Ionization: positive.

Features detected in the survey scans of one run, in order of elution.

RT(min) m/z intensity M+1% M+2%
16.46 545.472 9.6e1 - -
16.46 546.500 8.9e1 - -
16.46 512.518 7.7e1 - -
16.46 610.631 7.2e1 - -
16.46 643.545 7.2e1 - -
16.46 574.415 4.7e1 - -
16.46 729.605 4.6e1 - -
16.46 103.958 4.2e1 - -
16.46 353.295 3.5e1 - -
16.46 385.283 3.2e1 - -
16.46 685.551 1.1e2 - -
16.46 465.414 8.7e1 - -
16.46 462.401 6.7e1 - -
16.46 497.477 6.1e1 - -
16.47 441.370 1.2e2 - -
16.47 487.376 1.1e2 - -
16.47 450.406 9.8e1 - -
16.47 399.319 8.8e1 - -
16.47 599.505 8.1e1 - -
16.47 460.384 5.9e1 - -
16.47 488.404 5.9e1 - -
16.48 542.438 1.2e2 - -
16.48 622.613 1.0e2 - -
16.48 730.476 9.6e1 - -
16.48 555.461 9.4e1 - -
16.48 802.631 8.6e1 52 -
16.48 517.448 6.7e1 - -
16.48 747.576 6.1e1 - -
16.48 678.677 6.0e1 - -
16.48 846.666 5.3e1 82 -
16.48 458.365 4.8e1 - -
16.48 465.329 4.8e1 - -
16.49 335.280 1.1e2 - -
16.49 574.530 1.1e2 - -
16.49 549.505 1.1e2 - -
16.49 577.541 1.0e2 - -
16.49 480.440 1.0e2 - -
16.49 477.408 9.7e1 - -
16.49 648.632 8.6e1 - -
16.49 635.597 6.6e1 - -
16.49 809.557 6.4e1 - -
16.49 433.342 5.9e1 - -
16.49 336.290 5.2e1 - -
16.49 555.571 3.6e1 - -
16.49 611.621 3.5e1 - -
16.50 496.471 1.2e2 - -
16.50 522.494 1.2e2 - -
16.50 491.426 9.1e1 - -
16.50 504.443 8.0e1 - -
16.50 551.529 7.4e1 - -
16.50 726.632 5.8e1 - -
16.50 742.638 5.7e1 - -
16.50 471.371 5.1e1 - -
16.50 352.303 4.7e1 - -
16.50 420.354 4.7e1 - -
16.50 679.455 3.7e1 - -
16.51 602.548 1.2e2 - -
16.51 493.442 9.2e1 - -
16.51 519.457 8.4e1 - -
16.51 553.543 8.1e1 - -
16.51 393.320 6.4e1 - -
16.51 392.306 5.5e1 - -
16.51 759.604 5.1e1 - -
16.51 684.588 9.5e1 - -
16.51 503.424 8.4e1 - -
16.51 559.485 8.1e1 - -
16.51 646.621 7.7e1 - -
16.51 501.406 7.2e1 - -
16.51 502.419 6.9e1 - -
16.51 426.393 5.6e1 - -
16.51 427.389 5.2e1 - -
16.51 511.398 5.1e1 - -
16.51 382.338 4.6e1 - -
16.51 395.347 4.2e1 - -
16.51 680.597 4.0e1 - -
16.51 431.339 3.6e1 - -
16.52 455.392 1.0e2 - -
16.52 596.598 9.5e1 - -
16.52 513.419 9.0e1 - -
16.52 636.624 8.7e1 - -
16.52 371.278 5.9e1 - -
16.52 712.618 5.9e1 - -
16.52 715.579 5.5e1 - -
16.52 402.292 5.3e1 - -
16.52 444.344 4.5e1 - -
16.52 195.125 4.0e1 - -
16.53 531.426 1.2e2 - -
16.53 335.276 9.7e1 - -
16.53 518.457 9.2e1 - -
16.53 758.599 8.9e1 - -
16.53 715.595 7.7e1 - -
16.53 765.518 7.5e1 - -
16.53 597.522 6.0e1 - -
16.53 433.352 6.0e1 - -
16.53 688.536 5.7e1 - -
16.53 511.498 5.3e1 - -
16.53 658.631 4.7e1 - -
16.53 690.693 4.0e1 - -
16.53 139.988 3.6e1 - -
16.53 717.543 3.5e1 - -
16.53 370.334 3.2e1 - -
16.54 628.541 1.2e2 - -
16.54 521.473 1.0e2 - -
16.54 479.424 9.5e1 - -
16.54 492.443 7.9e1 - -
16.54 519.464 7.5e1 - -
16.54 706.526 7.2e1 - -
16.54 728.595 6.5e1 - -
16.54 660.635 6.4e1 - -
16.54 377.304 6.2e1 - -
16.54 707.507 6.1e1 - -
16.54 368.311 5.8e1 - -
16.54 619.603 5.5e1 - -
16.54 760.603 4.9e1 - -
16.54 697.592 4.3e1 - -
16.54 773.616 3.5e1 - -
16.55 599.496 9.7e1 - -
16.55 483.449 6.7e1 - -
16.55 688.527 6.4e1 - -
16.55 502.430 5.5e1 - -
16.55 772.625 4.9e1 - -
16.55 783.645 3.8e1 - -
16.56 508.477 1.1e2 - -
16.56 642.558 9.5e1 - -
16.56 475.398 9.2e1 - -
16.56 478.438 8.1e1 - -
16.56 469.311 7.6e1 - -
16.56 653.543 7.3e1 - -
16.56 515.418 7.2e1 - -
16.56 742.627 5.8e1 - -
16.56 730.587 4.5e1 - -
16.56 353.286 4.0e1 - -
16.56 365.289 3.8e1 - -
16.57 714.579 1.1e2 - -
16.57 509.476 9.0e1 - -
16.57 496.484 6.9e1 - -
16.57 394.348 6.9e1 - -
16.57 687.560 5.8e1 - -
16.57 514.424 4.3e1 - -
16.57 704.684 4.2e1 - -
16.57 403.303 3.9e1 - -
16.57 555.565 3.9e1 - -
16.57 752.550 3.4e1 - -
16.57 670.567 1.1e2 - -
16.57 530.449 8.3e1 - -
16.57 516.442 6.7e1 - -
16.57 434.366 5.0e1 - -
16.57 395.339 4.5e1 - -
16.57 664.480 3.3e1 - -
16.58 437.375 1.1e2 - -
16.58 582.586 1.0e2 - -
16.58 534.488 1.0e2 - -
16.58 568.578 9.4e1 - -
16.58 473.363 9.3e1 - -
16.58 532.479 9.0e1 - -
16.58 567.567 8.0e1 - -
16.58 476.419 7.2e1 - -
16.58 425.382 7.0e1 - -
16.58 736.464 5.5e1 - -
16.58 834.625 4.7e1 - -
16.58 349.290 4.4e1 - -
16.59 649.618 6.6e1 - -
16.59 453.410 6.2e1 - -
16.59 369.314 4.2e1 - -
16.59 756.640 3.7e1 - -
16.60 335.281 1.1e2 - -
16.60 634.619 1.0e2 - -
16.60 595.591 7.9e1 - -
16.60 540.442 7.2e1 - -
16.60 663.484 5.9e1 - -
16.60 472.382 4.1e1 - -
16.60 647.637 3.8e1 - -
16.61 545.460 1.2e2 - -
16.61 423.353 1.1e2 - -
16.61 539.528 8.2e1 - -
16.61 217.104 6.7e1 - -
16.61 659.632 3.5e1 - -
16.61 358.264 3.0e1 - -
16.62 608.607 1.0e2 - -
16.62 559.484 8.7e1 - -
16.62 685.564 8.7e1 - -
16.62 429.316 7.2e1 - -
16.62 399.293 7.1e1 - -
16.62 664.654 7.1e1 - -
16.62 541.449 7.1e1 - -
16.62 641.544 6.7e1 - -
16.62 686.548 6.7e1 - -
16.62 617.576 5.7e1 - -
16.62 711.603 3.8e1 - -
16.62 601.509 1.2e2 - -
16.62 582.502 1.1e2 - -
16.62 467.413 9.9e1 - -
16.62 540.543 9.1e1 - -
16.62 698.600 8.5e1 - -
16.62 474.388 5.2e1 - -
16.62 740.640 4.9e1 - -
16.62 403.298 4.2e1 - -
16.62 729.616 3.9e1 - -
16.63 452.404 1.1e2 - -
16.63 530.432 9.7e1 - -
16.63 532.467 9.2e1 - -
16.63 599.507 9.2e1 - -
16.63 674.645 6.9e1 - -
16.63 313.235 6.2e1 - -
16.63 791.586 3.9e1 - -
16.64 615.496 1.1e2 - -
16.64 557.460 1.0e2 - -
16.64 449.377 1.0e2 - -
16.64 464.416 9.3e1 - -
16.64 640.564 8.5e1 - -
16.64 429.323 6.4e1 - -
16.64 709.591 5.2e1 - -
16.64 683.547 4.8e1 - -
16.64 760.575 4.0e1 - -
16.64 322.296 3.9e1 - -
16.65 518.463 8.1e1 - -
16.65 425.370 7.8e1 - -
16.65 567.558 7.6e1 - -
16.65 453.402 7.4e1 - -
16.65 544.472 7.4e1 - -
16.66 451.395 1.1e2 - -
16.66 684.594 9.0e1 - -
16.66 610.613 8.8e1 - -
16.66 583.491 7.5e1 - -
16.66 554.462 6.6e1 - -
16.66 676.674 5.9e1 - -
16.66 511.495 5.6e1 - -
16.66 832.641 5.1e1 - -
16.66 420.363 5.1e1 - -
16.66 471.369 4.7e1 - -
16.66 750.531 3.9e1 - -
16.67 535.482 1.2e2 - -
16.67 628.527 1.1e2 - -
16.67 565.540 9.4e1 - -
16.67 511.399 5.4e1 - -
16.67 215.129 3.8e1 - -
16.68 503.417 1.0e2 - -
16.68 634.613 9.7e1 - -
16.68 483.423 9.4e1 - -
16.68 495.451 9.4e1 - -
16.68 466.424 8.6e1 - -
16.68 589.540 8.3e1 - -
16.68 411.357 7.4e1 - -
16.68 616.460 7.4e1 - -
16.68 502.411 7.3e1 - -
16.68 439.395 7.1e1 - -
16.68 705.518 6.0e1 - -
16.68 355.295 5.4e1 - -
16.68 412.384 4.7e1 - -
16.68 444.349 4.6e1 - -
16.68 463.395 1.0e2 - -
16.68 465.411 1.0e2 - -
16.68 547.493 8.5e1 - -
16.68 397.338 8.3e1 - -
16.68 652.667 5.8e1 - -
16.68 671.556 5.6e1 - -
16.68 407.337 5.5e1 - -
16.68 577.394 5.2e1 - -
16.68 837.596 4.2e1 - -
16.68 102.094 4.0e1 - -
16.68 756.624 3.7e1 - -
16.69 549.505 1.2e2 - -
16.69 335.276 1.1e2 - -
16.69 261.149 1.1e2 - -
16.69 537.499 1.0e2 - -
16.69 475.390 9.8e1 - -
16.69 805.560 9.1e1 - -
16.69 663.464 6.3e1 - -
16.69 704.705 4.3e1 - -
16.69 467.349 4.0e1 - -
16.69 352.309 3.5e1 - -
16.70 481.429 1.2e2 - -
16.70 507.450 1.0e2 - -
16.70 450.403 9.9e1 - -
16.70 437.384 9.3e1 - -
16.70 492.441 8.4e1 - -
16.70 533.372 8.2e1 - -
16.70 676.655 7.8e1 - -
16.70 607.586 7.5e1 - -
16.70 701.571 6.9e1 - -
16.70 664.662 6.5e1 - -
16.70 377.297 5.6e1 - -
16.70 660.500 5.6e1 - -
16.70 354.288 5.3e1 - -
16.70 349.294 4.6e1 - -
16.70 621.414 3.7e1 - -
16.70 702.689 3.4e1 - -
16.71 493.445 9.2e1 - -
16.71 408.361 7.1e1 - -
16.71 411.366 6.9e1 - -
16.71 490.433 6.9e1 - -
16.71 497.480 5.4e1 - -
16.71 688.668 4.6e1 - -
16.71 382.343 4.2e1 - -
16.71 534.366 3.1e1 - -
16.72 449.382 9.6e1 - -
16.72 389.283 4.9e1 - -
16.72 412.392 4.7e1 - -
16.73 596.599 1.1e2 - -
16.73 783.581 1.1e2 - -
16.73 546.494 1.0e2 - -
16.73 557.451 9.9e1 - -
16.73 628.551 9.4e1 - -
16.73 533.480 8.6e1 - -
16.73 421.350 5.7e1 - -
16.73 690.685 5.3e1 - -
16.73 839.603 3.5e1 - -
16.73 659.631 3.5e1 - -
16.73 601.504 1.1e2 - -
16.73 591.558 9.3e1 - -
16.73 596.609 8.6e1 47 -
16.73 574.531 8.1e1 - -
16.73 367.309 6.4e1 - -
16.73 448.386 5.9e1 - -
16.73 661.623 5.5e1 - -
16.73 633.614 5.0e1 - -
16.73 403.307 4.7e1 - -
16.73 349.291 4.4e1 - -
16.73 102.090 3.9e1 - -
16.74 531.429 1.1e2 - -
16.74 598.522 9.8e1 - -
16.74 670.585 9.1e1 - -
16.74 517.434 9.1e1 - -
16.74 501.410 7.4e1 - -
16.74 553.548 6.9e1 - -
16.74 500.417 5.4e1 - -
16.74 832.650 4.7e1 - -
16.74 472.372 4.4e1 - -
16.74 743.615 3.9e1 - -
16.75 608.606 1.2e2 - -
16.75 507.460 1.1e2 - -
16.75 636.631 9.6e1 - -
16.75 520.474 9.1e1 - -
16.75 673.569 7.0e1 - -
16.75 716.558 5.9e1 - -
16.75 707.496 5.0e1 - -
16.76 508.476 1.2e2 - -
16.76 473.366 9.4e1 - -
16.76 567.552 8.7e1 - -
16.76 489.341 8.5e1 - -
16.76 703.559 8.0e1 - -
16.76 674.636 6.5e1 - -
16.76 526.540 6.0e1 - -
16.76 368.306 5.6e1 - -
16.76 322.300 4.0e1 - -
16.76 425.213 3.9e1 - -
16.76 444.344 3.6e1 - -
16.76 541.545 3.2e1 - -
16.77 549.496 1.1e2 - -
16.77 563.527 1.0e2 - -
16.77 568.586 9.1e1 - -
16.77 543.450 8.9e1 - -
16.77 660.507 6.1e1 - -
16.77 631.124 3.9e1 - -
16.78 489.409 8.9e1 - -
16.78 589.529 8.4e1 - -
16.78 621.604 8.1e1 - -
16.78 934.660 7.5e1 - -
16.78 660.635 7.1e1 - -
16.78 615.174 6.3e1 - -
16.78 655.555 6.0e1 - -
16.78 924.272 5.4e1 92 78
16.78 429.323 5.2e1 - -
16.78 369.318 5.2e1 - -
16.78 654.220 4.2e1 - -
16.78 927.257 4.1e1 - -
16.79 523.487 1.1e2 - -
16.79 547.485 1.1e2 - -
16.79 540.452 7.7e1 - -
16.79 699.598 6.4e1 - -
16.79 650.659 6.3e1 - -
16.79 426.396 6.1e1 - -
16.79 760.574 4.0e1 - -
16.79 352.302 3.7e1 - -
16.79 584.493 9.6e1 - -
16.79 464.410 7.7e1 - -
16.79 609.514 6.2e1 - -
16.79 279.157 6.1e1 - -
16.79 313.235 6.1e1 - -
16.79 768.659 4.2e1 - -
16.80 584.499 1.1e2 - -
16.80 507.453 9.8e1 - -
16.80 568.577 9.4e1 - -
16.80 553.538 8.2e1 - -
16.80 619.587 7.4e1 - -
16.80 583.477 6.5e1 - -
16.80 653.555 6.5e1 - -
16.80 502.415 6.3e1 - -
16.81 357.260 1.2e2 - -
16.81 670.571 8.4e1 - -
16.81 630.593 8.2e1 - -
16.81 532.473 8.1e1 - -
16.81 439.394 7.8e1 - -
16.81 595.588 7.6e1 - -
16.81 474.396 5.2e1 - -
16.81 742.618 4.8e1 - -
16.81 793.581 4.2e1 - -
16.81 498.509 3.8e1 - -
16.81 804.601 3.7e1 - -
16.82 593.555 1.2e2 - -
